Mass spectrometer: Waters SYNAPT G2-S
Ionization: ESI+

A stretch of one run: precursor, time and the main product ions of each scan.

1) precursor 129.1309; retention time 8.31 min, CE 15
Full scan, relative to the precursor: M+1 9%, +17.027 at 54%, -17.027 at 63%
s, > 50 %: 112.1043 | m, 15–50 %: 78.8957,84.0751 | w, ≤ 15 %: 113.1067

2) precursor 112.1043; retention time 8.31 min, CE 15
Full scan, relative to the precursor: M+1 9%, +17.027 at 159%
s, > 50 %: 112.1039,84.0739

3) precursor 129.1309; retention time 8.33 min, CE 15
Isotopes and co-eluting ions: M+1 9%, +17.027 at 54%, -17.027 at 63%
s, > 50 %: 112.1058,112.1019 | m, 15–50 %: 84.0720

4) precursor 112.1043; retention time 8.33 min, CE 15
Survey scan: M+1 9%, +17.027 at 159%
s, > 50 %: 112.1027 | m, 15–50 %: 84.9862

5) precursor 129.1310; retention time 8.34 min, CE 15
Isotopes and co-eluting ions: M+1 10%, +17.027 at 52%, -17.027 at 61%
s, > 50 %: 113.1082,98.0858,112.1021,55.0087,84.0730 | m, 15–50 %: 129.1330

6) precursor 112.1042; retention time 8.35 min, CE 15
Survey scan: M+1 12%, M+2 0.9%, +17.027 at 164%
s, > 50 %: 112.1021,88.4506 | m, 15–50 %: 112.1059,63.3734

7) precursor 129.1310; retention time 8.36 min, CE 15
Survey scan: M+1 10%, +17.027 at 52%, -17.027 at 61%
s, > 50 %: 112.1045 | m, 15–50 %: 90.4824,117.0578,84.0739,107.8356 | w, ≤ 15 %: 112.5973

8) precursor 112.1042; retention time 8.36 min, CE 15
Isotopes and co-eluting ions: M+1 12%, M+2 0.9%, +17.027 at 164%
s, > 50 %: 112.1052

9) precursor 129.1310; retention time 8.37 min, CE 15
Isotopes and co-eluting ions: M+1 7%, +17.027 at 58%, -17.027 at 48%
s, > 50 %: 84.0718,76.0116 | m, 15–50 %: 116.0397,112.1068,112.1010,112.9271,115.1442,109.0802

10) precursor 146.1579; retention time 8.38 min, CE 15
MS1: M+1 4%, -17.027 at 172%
s, > 50 %: 112.1039,84.0738 | m, 15–50 %: 88.0662 | w, ≤ 15 %: 114.0831

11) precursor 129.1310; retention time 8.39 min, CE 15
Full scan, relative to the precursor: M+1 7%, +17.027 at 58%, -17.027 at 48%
s, > 50 %: 112.1027 | m, 15–50 %: 113.1013,129.1305

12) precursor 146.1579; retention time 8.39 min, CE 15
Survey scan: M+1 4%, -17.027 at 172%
s, > 50 %: 84.0728,112.1042,105.0641,134.0660 | m, 15–50 %: 72.0732,67.0928

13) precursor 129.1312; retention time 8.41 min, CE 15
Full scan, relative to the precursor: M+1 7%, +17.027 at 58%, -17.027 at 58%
s, > 50 %: 84.0739 | m, 15–50 %: 129.1272 | w, ≤ 15 %: 112.1054,113.1058

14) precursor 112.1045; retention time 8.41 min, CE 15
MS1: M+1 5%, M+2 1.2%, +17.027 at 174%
s, > 50 %: 84.0729,112.1066

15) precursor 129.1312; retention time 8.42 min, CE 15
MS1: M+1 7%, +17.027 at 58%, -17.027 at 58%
s, > 50 %: 112.1040 | m, 15–50 %: 84.0724,129.1325

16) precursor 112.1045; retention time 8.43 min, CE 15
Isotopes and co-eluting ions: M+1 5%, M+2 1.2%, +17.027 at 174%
s, > 50 %: 112.1044,70.3228,89.0309,84.0718 | m, 15–50 %: 76.7456,70.7461,76.5705

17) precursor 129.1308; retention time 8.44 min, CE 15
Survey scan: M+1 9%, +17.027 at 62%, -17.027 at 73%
s, > 50 %: 112.1035 | m, 15–50 %: 125.6825

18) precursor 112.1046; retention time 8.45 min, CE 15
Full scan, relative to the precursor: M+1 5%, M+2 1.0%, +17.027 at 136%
s, > 50 %: 112.1029,84.0739,74.0884 | m, 15–50 %: 51.5757,95.8125

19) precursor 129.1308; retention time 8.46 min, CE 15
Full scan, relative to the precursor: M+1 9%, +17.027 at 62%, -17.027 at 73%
s, > 50 %: 84.0728 | m, 15–50 %: 56.0399,129.1292,112.1039

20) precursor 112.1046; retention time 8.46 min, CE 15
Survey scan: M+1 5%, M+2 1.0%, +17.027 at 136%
s, > 50 %: 112.1039 | m, 15–50 %: 84.0709,77.3319

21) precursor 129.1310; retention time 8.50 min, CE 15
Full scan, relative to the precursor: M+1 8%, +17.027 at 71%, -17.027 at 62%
s, > 50 %: 112.1049,84.0749 | m, 15–50 %: 113.1059,129.1293

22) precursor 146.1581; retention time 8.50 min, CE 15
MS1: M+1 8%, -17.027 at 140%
s, > 50 %: 112.1036 | m, 15–50 %: 130.0578,82.0593,84.0738,107.0520,133.0695

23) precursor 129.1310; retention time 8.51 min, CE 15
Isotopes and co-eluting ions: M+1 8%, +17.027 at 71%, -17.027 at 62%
s, > 50 %: 112.1039 | m, 15–50 %: 84.0739,129.1318

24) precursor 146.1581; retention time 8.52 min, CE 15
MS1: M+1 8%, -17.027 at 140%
s, > 50 %: 112.1029 | m, 15–50 %: 84.0718 | w, ≤ 15 %: 129.1317,105.0276

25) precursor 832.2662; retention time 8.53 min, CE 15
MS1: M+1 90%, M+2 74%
s, > 50 %: 355.0710,281.0484,266.9961 | m, 15–50 %: 221.0779,341.0171,356.0715,832.2672,147.0588,207.0267 | w, ≤ 15 %: 342.0179,416.0418,283.0429,282.0466,73.0389

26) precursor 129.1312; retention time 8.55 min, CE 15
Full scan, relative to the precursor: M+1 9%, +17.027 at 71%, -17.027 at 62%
s, > 50 %: 112.1031,84.0718 | m, 15–50 %: 113.1077

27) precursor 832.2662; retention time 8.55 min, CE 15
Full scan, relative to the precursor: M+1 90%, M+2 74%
s, > 50 %: 355.0695,281.0487 | m, 15–50 %: 221.0801,341.0179,832.2683,356.0720,357.0679,266.9944,207.0273,357.0764 | w, ≤ 15 %: 267.9935,282.0467,147.0605,429.0957

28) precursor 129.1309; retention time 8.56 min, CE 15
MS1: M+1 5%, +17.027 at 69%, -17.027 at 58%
s, > 50 %: 112.1037,84.0721 | m, 15–50 %: 113.1045

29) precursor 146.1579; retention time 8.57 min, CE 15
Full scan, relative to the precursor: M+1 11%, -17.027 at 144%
s, > 50 %: 72.0725 | m, 15–50 %: 106.0818,84.0718 | w, ≤ 15 %: 131.0534,91.0471

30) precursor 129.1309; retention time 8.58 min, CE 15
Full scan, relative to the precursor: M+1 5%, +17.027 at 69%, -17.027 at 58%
s, > 50 %: 112.1036,84.0718 | m, 15–50 %: 84.2119

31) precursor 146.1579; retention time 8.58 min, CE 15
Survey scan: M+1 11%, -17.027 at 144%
s, > 50 %: 112.1058 | m, 15–50 %: 100.0156,112.0785,115.0458

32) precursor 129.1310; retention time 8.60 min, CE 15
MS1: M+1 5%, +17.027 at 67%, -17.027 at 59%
s, > 50 %: 112.1042,84.0719,103.0466

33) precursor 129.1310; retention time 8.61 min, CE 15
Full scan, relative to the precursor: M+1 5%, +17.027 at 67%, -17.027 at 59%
s, > 50 %: 112.1039 | m, 15–50 %: 116.0891,101.7654,84.2279 | w, ≤ 15 %: 86.0875,91.4735

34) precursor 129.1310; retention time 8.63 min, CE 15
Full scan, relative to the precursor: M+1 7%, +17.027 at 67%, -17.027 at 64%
s, > 50 %: 112.1032 | m, 15–50 %: 115.0485,84.0739,85.0748

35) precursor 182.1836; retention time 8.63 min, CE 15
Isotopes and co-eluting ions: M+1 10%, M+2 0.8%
s, > 50 %: 182.1810,100.1045,155.0518,123.0862,137.0656 | m, 15–50 %: 168.0417,93.0386,135.0091,121.0679,138.0476,67.0452,97.9938,84.0827,104.0435

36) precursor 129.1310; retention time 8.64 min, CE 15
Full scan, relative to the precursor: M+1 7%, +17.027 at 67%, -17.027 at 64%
s, > 50 %: 112.1045

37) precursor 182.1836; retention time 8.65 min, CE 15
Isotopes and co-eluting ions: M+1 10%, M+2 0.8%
s, > 50 %: 100.1081,100.1027,106.0572,104.0435,182.1857,152.0563 | m, 15–50 %: 98.9659

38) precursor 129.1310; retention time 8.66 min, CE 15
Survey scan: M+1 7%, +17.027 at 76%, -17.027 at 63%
s, > 50 %: 84.0732 | m, 15–50 %: 58.7883,108.0706,112.1050 | w, ≤ 15 %: 124.3835

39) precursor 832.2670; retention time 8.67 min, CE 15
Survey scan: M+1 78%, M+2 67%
s, > 50 %: 355.0695 | m, 15–50 %: 832.2668,341.0173,221.0789,356.0707,281.0441,281.0505,266.9942,147.0580,207.0262 | w, ≤ 15 %: 357.0731,326.9654,282.0540,73.0386

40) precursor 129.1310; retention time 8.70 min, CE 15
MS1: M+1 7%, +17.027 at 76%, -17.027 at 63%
s, > 50 %: 84.0739,112.1051,113.1060,70.0566

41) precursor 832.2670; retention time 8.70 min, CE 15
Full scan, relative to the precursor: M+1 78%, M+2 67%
s, > 50 %: 355.0695,281.0488 | m, 15–50 %: 832.2621,221.0789,266.9948,356.0693,341.0182,147.0583,207.0283 | w, ≤ 15 %: 415.0363,73.0393,430.0958,357.0682,282.0461

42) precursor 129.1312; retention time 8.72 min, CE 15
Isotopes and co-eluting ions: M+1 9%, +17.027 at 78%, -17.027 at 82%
s, > 50 %: 84.0739

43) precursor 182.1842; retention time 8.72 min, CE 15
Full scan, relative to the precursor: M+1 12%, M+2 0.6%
s, > 50 %: 182.1824,98.9697 | m, 15–50 %: 137.0982,103.0475,125.0633

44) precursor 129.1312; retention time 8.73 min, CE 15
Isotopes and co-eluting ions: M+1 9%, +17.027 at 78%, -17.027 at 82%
s, > 50 %: 112.1016,129.1302,112.1064 | m, 15–50 %: 84.0708

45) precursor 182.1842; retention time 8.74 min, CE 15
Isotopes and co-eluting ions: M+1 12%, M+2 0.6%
s, > 50 %: 182.1861 | m, 15–50 %: 101.0306,83.0776,136.0091,98.0535,150.0280,123.0849 | w, ≤ 15 %: 147.0751,137.0971,95.0495,124.9794

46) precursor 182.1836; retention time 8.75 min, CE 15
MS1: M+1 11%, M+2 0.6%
s, > 50 %: 123.0892,100.1011,83.0788,102.9539,106.0751,165.0607,105.0581,165.8085 | m, 15–50 %: 100.0583,79.0472

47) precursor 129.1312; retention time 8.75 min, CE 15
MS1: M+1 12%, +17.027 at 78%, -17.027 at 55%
s, > 50 %: 112.1050,121.2837 | m, 15–50 %: 84.0718,63.7197 | w, ≤ 15 %: 58.3807

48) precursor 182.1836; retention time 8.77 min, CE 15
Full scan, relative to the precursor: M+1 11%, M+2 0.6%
s, > 50 %: 182.1830 | m, 15–50 %: 139.0484,151.0409,153.0195,125.0980,150.0309,141.1471 | w, ≤ 15 %: 161.9577,98.9651

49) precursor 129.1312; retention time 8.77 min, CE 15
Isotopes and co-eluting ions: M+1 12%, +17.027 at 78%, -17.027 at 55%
s, > 50 %: 84.0700,112.1048 | m, 15–50 %: 84.0737,112.0708

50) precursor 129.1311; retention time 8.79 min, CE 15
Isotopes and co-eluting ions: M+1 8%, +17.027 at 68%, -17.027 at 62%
s, > 50 %: 112.1070 | m, 15–50 %: 129.1327

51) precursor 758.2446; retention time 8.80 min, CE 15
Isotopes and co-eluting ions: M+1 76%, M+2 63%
s, > 50 %: 281.0482 | m, 15–50 %: 341.0169,758.2398,282.0471,221.0786,415.0400,283.0440,326.9652,503.1178,147.0582,207.0259 | w, ≤ 15 %: 355.0694,429.0882,266.9958

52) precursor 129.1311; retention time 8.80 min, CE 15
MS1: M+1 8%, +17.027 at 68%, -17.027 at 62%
s, > 50 %: 112.1051 | m, 15–50 %: 58.0582,84.0719

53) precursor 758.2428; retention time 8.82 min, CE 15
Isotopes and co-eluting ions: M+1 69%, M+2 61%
s, > 50 %: 281.0474 | m, 15–50 %: 341.0186,758.2438,221.0793,283.0468,282.0489,342.0160,207.0271,147.0592 | w, ≤ 15 %: 429.0964,326.9670,415.0390,355.0716,355.0649

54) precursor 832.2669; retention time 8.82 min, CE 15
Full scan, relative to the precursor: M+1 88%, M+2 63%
s, > 50 %: 355.0702,281.0475 | m, 15–50 %: 356.0675,832.2614,221.0790,266.9963,147.0599 | w, ≤ 15 %: 503.1139,282.0454,73.0392,415.0345,341.0178,326.9642,429.0924

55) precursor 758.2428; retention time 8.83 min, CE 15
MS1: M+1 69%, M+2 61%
s, > 50 %: 281.0480 | m, 15–50 %: 341.0171,758.2426,355.0681,282.0486,147.0583,207.0270,326.9640,221.0795,415.0398,429.0930 | w, ≤ 15 %: 503.1155,283.0414,266.9969

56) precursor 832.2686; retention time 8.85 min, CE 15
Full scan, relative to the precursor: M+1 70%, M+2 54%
s, > 50 %: 355.0693 | m, 15–50 %: 281.0477,221.0791,832.2755,356.0732,282.0491,341.0186,357.0696 | w, ≤ 15 %: 832.2568,73.0388,147.0585,207.0260,415.0407,326.9603

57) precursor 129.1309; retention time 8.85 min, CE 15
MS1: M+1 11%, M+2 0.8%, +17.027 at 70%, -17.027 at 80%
s, > 50 %: 70.7848

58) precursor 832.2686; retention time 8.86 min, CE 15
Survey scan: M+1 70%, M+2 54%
s, > 50 %: 355.0693,221.0782 | m, 15–50 %: 832.2721,281.0492,266.9958,356.0702,357.0680,207.0256,341.0202,728.1346,282.0506 | w, ≤ 15 %: 342.0219,267.9948,429.0902

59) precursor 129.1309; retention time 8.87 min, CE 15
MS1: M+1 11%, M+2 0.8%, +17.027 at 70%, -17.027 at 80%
s, > 50 %: 112.1040,95.2261 | m, 15–50 %: 127.0489

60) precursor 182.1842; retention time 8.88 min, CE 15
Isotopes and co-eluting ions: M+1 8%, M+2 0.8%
s, > 50 %: 182.1839 | m, 15–50 %: 168.0981,100.1043,176.8875,109.0676,137.0648,153.1051 | w, ≤ 15 %: 137.0977,139.9866
